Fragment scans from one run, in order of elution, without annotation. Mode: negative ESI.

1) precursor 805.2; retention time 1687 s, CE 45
peaks <- data.frame(m_z = c(805.2, 571.1, 465.2, 370.5, 290.9, 262.5, 256.6, 241.7, 184.7, 147.8, 145.7, 128.8, 125.2, 119.6, 115.4, 113.5, 112.4, 103.9),
  intensity = c(1000, 371, 320, 301, 283, 329, 331, 295, 335, 315, 338, 313, 302, 263, 331, 277, 354, 258))

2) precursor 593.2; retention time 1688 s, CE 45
peaks <- data.frame(m_z = c(593.2, 385.4, 335.9, 185.2, 139.0, 124.6, 109.7, 108.3),
  intensity = c(1000, 165, 146, 151, 154, 198, 159, 175))

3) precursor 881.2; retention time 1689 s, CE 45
peaks <- data.frame(m_z = c(881.2, 865.7, 841.6, 828.2, 806.3, 578.0, 564.3, 502.0, 420.5, 413.9, 396.4, 357.9, 265.4, 235.1, 221.9, 176.7, 175.5, 163.1),
  intensity = c(1000, 275, 307, 278, 257, 322, 324, 310, 302, 285, 280, 322, 268, 275, 265, 264, 263, 311))

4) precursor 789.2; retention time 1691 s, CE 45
peaks <- data.frame(m_z = c(789.2, 764.3, 664.2, 661.5, 385.4, 351.7, 305.2, 232.8, 226.4, 208.2, 184.4, 159.6, 156.2, 126.9, 121.5, 103.9, 100.1),
  intensity = c(1000, 76, 89, 117, 85, 83, 82, 79, 90, 95, 94, 93, 99, 86, 86, 93, 86))

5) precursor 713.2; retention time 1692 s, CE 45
peaks <- data.frame(m_z = c(713.2, 669.2, 663.1, 477.1, 448.4, 445.4, 388.7, 291.2, 233.5, 220.2, 184.6, 180.8, 155.8, 143.8, 129.8, 126.4, 108.5, 100.7),
  intensity = c(1000, 414, 130, 148, 140, 155, 135, 135, 133, 146, 134, 134, 134, 137, 130, 136, 136, 161))

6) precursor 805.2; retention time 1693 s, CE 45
peaks <- data.frame(m_z = c(805.2, 427.6, 381.1, 342.0, 282.7, 233.1, 226.9, 216.4, 211.7, 185.1, 144.2, 136.8, 133.0, 132.2, 123.6, 119.3, 110.2, 103.6),
  intensity = c(1000, 353, 323, 280, 269, 276, 375, 282, 288, 356, 302, 269, 291, 323, 292, 286, 312, 293))

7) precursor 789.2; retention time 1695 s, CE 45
peaks <- data.frame(m_z = c(789.2, 739.7, 441.4, 421.3, 255.6, 236.7, 147.8, 140.0, 113.9, 104.6),
  intensity = c(1000, 103, 98, 89, 83, 86, 83, 90, 79, 84))

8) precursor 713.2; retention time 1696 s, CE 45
peaks <- data.frame(m_z = c(713.2, 670.2, 669.2, 655.8, 299.6, 194.2, 160.7, 142.6, 139.5, 119.7, 118.4, 116.2, 110.5, 107.0, 101.6, 101.0),
  intensity = c(1000, 236, 302, 144, 151, 134, 130, 120, 143, 126, 135, 146, 124, 132, 139, 131))

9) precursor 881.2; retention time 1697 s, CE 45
peaks <- data.frame(m_z = c(881.2, 707.9, 707.7, 687.5, 482.1, 297.4, 256.1, 253.8, 243.5, 179.5, 164.0, 157.4, 138.7, 138.1, 132.7, 129.5, 116.2, 105.5),
  intensity = c(1000, 238, 213, 224, 217, 265, 212, 216, 232, 229, 254, 212, 243, 209, 220, 218, 208, 258))

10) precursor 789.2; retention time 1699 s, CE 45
peaks <- data.frame(m_z = c(789.2, 744.1, 575.4, 551.0, 477.1, 382.1, 267.6, 226.6, 210.8, 159.4, 157.1, 153.7, 144.1, 143.6, 123.6, 118.1, 117.6, 101.7),
  intensity = c(1000, 98, 86, 88, 92, 94, 78, 86, 83, 86, 82, 78, 93, 85, 80, 83, 80, 84))

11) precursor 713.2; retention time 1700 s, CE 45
peaks <- data.frame(m_z = c(713.2, 670.2, 669.2, 641.0, 552.3, 502.5, 497.7, 415.6, 414.6, 399.2, 260.6, 248.0, 182.5, 145.6, 141.9, 133.0, 117.7, 113.0),
  intensity = c(1000, 207, 284, 117, 114, 117, 113, 135, 137, 132, 112, 104, 122, 105, 126, 115, 117, 127))

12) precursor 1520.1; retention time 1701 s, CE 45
peaks <- data.frame(m_z = c(766.6, 668.0, 463.5, 325.8, 309.0, 256.6, 192.8, 152.7, 149.4, 140.5, 120.5, 117.0, 102.8, 100.3),
  intensity = c(953, 919, 800, 916, 847, 884, 1000, 893, 843, 885, 936, 866, 780, 796))

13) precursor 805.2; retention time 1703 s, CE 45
peaks <- data.frame(m_z = c(805.2, 779.4, 761.2, 665.7, 415.5, 349.8, 348.8, 306.9, 246.0, 222.8, 215.3, 196.7, 148.1, 132.0, 119.5, 118.5, 114.1),
  intensity = c(1000, 423, 403, 357, 373, 363, 409, 347, 387, 361, 365, 317, 350, 314, 321, 415, 289))

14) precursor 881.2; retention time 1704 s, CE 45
peaks <- data.frame(m_z = c(881.2, 634.8, 561.0, 453.7, 414.3, 378.2, 245.5, 236.8, 236.5, 194.0, 190.5, 163.3, 153.9, 150.7, 145.1, 130.3, 105.9, 100.8),
  intensity = c(1000, 210, 235, 199, 228, 219, 250, 249, 199, 228, 182, 204, 179, 207, 206, 214, 204, 236))

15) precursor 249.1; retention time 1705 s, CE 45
peaks <- data.frame(m_z = c(249.1, 249.0, 235.8, 232.1, 202.7, 167.8, 127.7, 127.6),
  intensity = c(1000, 404, 418, 402, 438, 348, 428, 364))

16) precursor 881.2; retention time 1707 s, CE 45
peaks <- data.frame(m_z = c(881.2, 738.3, 720.4, 666.2, 538.6, 466.7, 461.7, 353.3, 347.7, 248.3, 233.5, 184.6, 172.3, 157.5, 153.0, 119.2, 114.2, 102.1),
  intensity = c(1000, 264, 246, 216, 258, 207, 234, 238, 206, 240, 225, 252, 229, 214, 221, 217, 235, 240))

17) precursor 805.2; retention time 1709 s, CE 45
peaks <- data.frame(m_z = c(805.2, 648.1, 604.7, 569.7, 493.7, 455.5, 341.4, 235.5, 224.8, 216.2, 151.3, 150.2, 130.1, 129.6, 124.7, 104.1, 100.2),
  intensity = c(1000, 319, 308, 290, 304, 280, 355, 332, 360, 284, 316, 332, 265, 304, 297, 293, 356))

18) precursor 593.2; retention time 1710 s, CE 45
peaks <- data.frame(m_z = c(593.2, 509.3, 435.6, 431.2, 374.0, 372.5, 336.5, 304.4, 297.6, 279.5, 277.9, 271.9, 266.8, 256.5, 190.2, 153.8, 118.1, 105.0),
  intensity = c(1000, 168, 201, 210, 187, 194, 158, 187, 181, 170, 196, 172, 176, 166, 188, 198, 162, 178))

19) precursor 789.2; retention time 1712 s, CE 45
peaks <- data.frame(m_z = c(789.2, 429.4, 348.8, 285.0, 279.2, 266.5, 239.8, 228.6, 228.6, 189.9, 183.5, 144.5, 143.9, 140.1, 121.5, 111.5, 106.8, 101.6),
  intensity = c(1000, 103, 109, 97, 97, 101, 108, 99, 94, 103, 91, 92, 103, 99, 100, 107, 92, 117))

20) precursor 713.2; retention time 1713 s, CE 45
peaks <- data.frame(m_z = c(713.2, 672.0, 670.2, 669.2, 454.7, 432.1, 356.0, 332.8, 331.6, 276.0, 266.2, 251.7, 215.5, 210.8, 192.8, 178.5, 170.0, 110.9),
  intensity = c(1000, 159, 161, 480, 125, 137, 125, 125, 124, 126, 137, 139, 126, 143, 147, 123, 125, 122))

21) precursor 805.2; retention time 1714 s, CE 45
peaks <- data.frame(m_z = c(805.2, 671.3, 634.0, 524.7, 372.8, 276.6, 212.1, 194.3, 182.2, 177.7, 143.5, 130.1, 113.1, 107.2, 104.8),
  intensity = c(1000, 301, 259, 270, 259, 282, 269, 265, 291, 253, 262, 263, 288, 300, 257))

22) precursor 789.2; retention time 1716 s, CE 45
peaks <- data.frame(m_z = c(789.2, 778.5, 639.7, 623.4, 371.8, 332.7, 314.0, 309.6, 253.1, 240.5, 240.0, 216.4, 204.1, 187.2, 154.9, 154.3, 107.5, 101.5),
  intensity = c(1000, 95, 91, 92, 111, 105, 103, 105, 95, 92, 99, 93, 97, 88, 99, 87, 113, 102))

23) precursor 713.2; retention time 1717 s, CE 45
peaks <- data.frame(m_z = c(713.2, 669.2, 505.1, 257.6, 242.3, 213.7, 207.0, 198.3, 193.1, 190.7, 188.5, 178.4, 161.3, 154.9, 126.5, 117.4, 113.0, 112.8),
  intensity = c(1000, 332, 139, 163, 148, 167, 146, 170, 139, 151, 152, 158, 147, 171, 146, 152, 141, 149))

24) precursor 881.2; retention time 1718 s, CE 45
peaks <- data.frame(m_z = c(881.2, 785.2, 687.8, 681.6, 650.3, 616.3, 588.8, 518.1, 387.5, 377.7, 311.2, 298.6, 252.5, 213.9, 184.0, 143.4, 103.8),
  intensity = c(1000, 249, 300, 268, 224, 214, 229, 261, 259, 292, 226, 230, 217, 227, 242, 257, 203))

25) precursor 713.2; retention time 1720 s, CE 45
peaks <- data.frame(m_z = c(713.2, 669.2, 660.6, 575.8, 196.2, 183.9, 162.9, 138.9, 113.5, 101.9),
  intensity = c(1000, 481, 143, 146, 156, 185, 132, 134, 155, 133))

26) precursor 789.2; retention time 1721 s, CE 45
peaks <- data.frame(m_z = c(789.2, 784.5, 680.4, 527.9, 478.7, 415.3, 361.2, 343.9, 241.3, 220.1, 217.4, 174.5, 137.8, 109.0),
  intensity = c(1000, 99, 94, 102, 116, 100, 125, 98, 90, 109, 113, 103, 96, 93))

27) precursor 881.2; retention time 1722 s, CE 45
peaks <- data.frame(m_z = c(881.2, 806.5, 742.4, 724.5, 714.5, 450.5, 414.2, 348.6, 316.6, 282.7, 280.8, 256.1, 239.4, 236.7, 156.9, 129.8, 113.2, 110.0),
  intensity = c(1000, 223, 242, 275, 211, 233, 215, 234, 229, 221, 243, 206, 253, 229, 240, 234, 271, 210))

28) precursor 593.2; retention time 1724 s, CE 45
peaks <- data.frame(m_z = c(593.2, 424.6, 340.1, 276.2, 260.6, 250.6, 200.9, 176.2, 145.7, 118.1, 105.5),
  intensity = c(1000, 394, 340, 348, 345, 347, 329, 399, 393, 453, 346))

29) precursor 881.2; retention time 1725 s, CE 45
peaks <- data.frame(m_z = c(881.2, 831.7, 708.0, 471.2, 367.3, 298.6, 272.5, 245.9, 227.1, 172.1, 170.2, 119.7),
  intensity = c(1000, 240, 237, 215, 247, 241, 219, 208, 262, 214, 187, 204))

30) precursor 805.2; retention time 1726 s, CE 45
peaks <- data.frame(m_z = c(805.2, 695.7, 676.8, 603.4, 255.6, 192.5, 162.9, 148.6, 148.3),
  intensity = c(1000, 296, 335, 289, 278, 259, 272, 294, 290))

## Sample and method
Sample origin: Hevea brasiliensis
MS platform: Thermo LTQ XL
Preparation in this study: Latex extracted with chloroform then methanol, with LPC 18:1-d7 internal standard. UltiMate 3000 with C18 column, LTQ Orbitrap XL, positive and negative modes. MS-DIAL processing.
This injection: strain: RRIM 600; method: negative mode, reversed phase C18; material: latex; sample source: Latex; chromatography: Reversed phase; CERI L-column3 C18 Metal-Free column (100 x 2mm, 2µm)
Dataset: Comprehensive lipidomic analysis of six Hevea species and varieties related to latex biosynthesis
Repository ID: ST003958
